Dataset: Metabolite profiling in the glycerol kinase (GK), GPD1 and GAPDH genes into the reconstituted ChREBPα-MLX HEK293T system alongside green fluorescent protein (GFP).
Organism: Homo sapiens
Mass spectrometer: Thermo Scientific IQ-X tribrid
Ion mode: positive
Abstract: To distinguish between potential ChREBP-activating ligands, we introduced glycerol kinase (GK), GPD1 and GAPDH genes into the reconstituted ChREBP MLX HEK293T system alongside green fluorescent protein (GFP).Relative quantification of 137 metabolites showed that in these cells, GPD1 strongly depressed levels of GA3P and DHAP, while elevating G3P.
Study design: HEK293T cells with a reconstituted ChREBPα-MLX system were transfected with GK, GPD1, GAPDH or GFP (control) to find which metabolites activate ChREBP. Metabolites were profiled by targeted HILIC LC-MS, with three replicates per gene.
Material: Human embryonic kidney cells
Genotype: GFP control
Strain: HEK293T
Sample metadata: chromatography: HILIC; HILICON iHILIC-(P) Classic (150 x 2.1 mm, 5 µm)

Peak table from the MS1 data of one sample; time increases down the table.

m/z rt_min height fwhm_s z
468.200 3.48 5.0e4 58 -
280.097 3.48 4.0e4 59 -
774.637 3.48 3.5e4 46 -
230.085 3.50 2.8e5 12 -
469.197 3.50 1.7e5 58 -
220.138 3.50 1.0e5 37 -
352.106 3.50 5.6e4 31 -
220.149 3.50 3.9e4 13 -
204.105 3.50 3.4e4 12 -
251.078 3.53 3.6e5 13 1
184.097 3.53 2.8e5 63 -
137.046 3.53 2.4e5 13 -
436.229 3.53 1.7e5 28 1
289.034 3.53 1.0e5 10 -
220.098 3.53 6.9e4 32 -
98.024 3.53 5.1e4 35 -
273.060 3.53 4.8e4 10 -
90.055 3.58 6.3e5 28 1
83.060 3.58 3.4e5 26 -
221.116 3.58 2.6e5 61 -
340.118 3.58 2.2e5 35 -
317.139 3.58 2.2e5 44 -
150.113 3.58 2.0e5 10 -
224.128 3.58 1.5e5 18 -
175.108 3.58 1.5e5 20 -
461.211 3.58 1.0e5 34 1
121.966 3.58 8.4e4 63 -
484.175 3.58 6.8e4 28 -
180.088 3.58 5.7e4 17 -
280.056 3.58 5.2e4 35 -
117.074 3.58 5.2e4 87 -
339.122 3.58 5.0e4 35 -
219.260 3.58 4.3e4 20 -
123.964 3.58 3.6e4 63 -
356.092 3.60 4.3e5 35 1
485.171 3.60 2.1e5 41 1
248.128 3.60 1.7e5 19 1
355.096 3.60 1.1e5 37 -
116.034 3.60 6.9e4 57 -
262.074 3.60 3.6e4 44 -
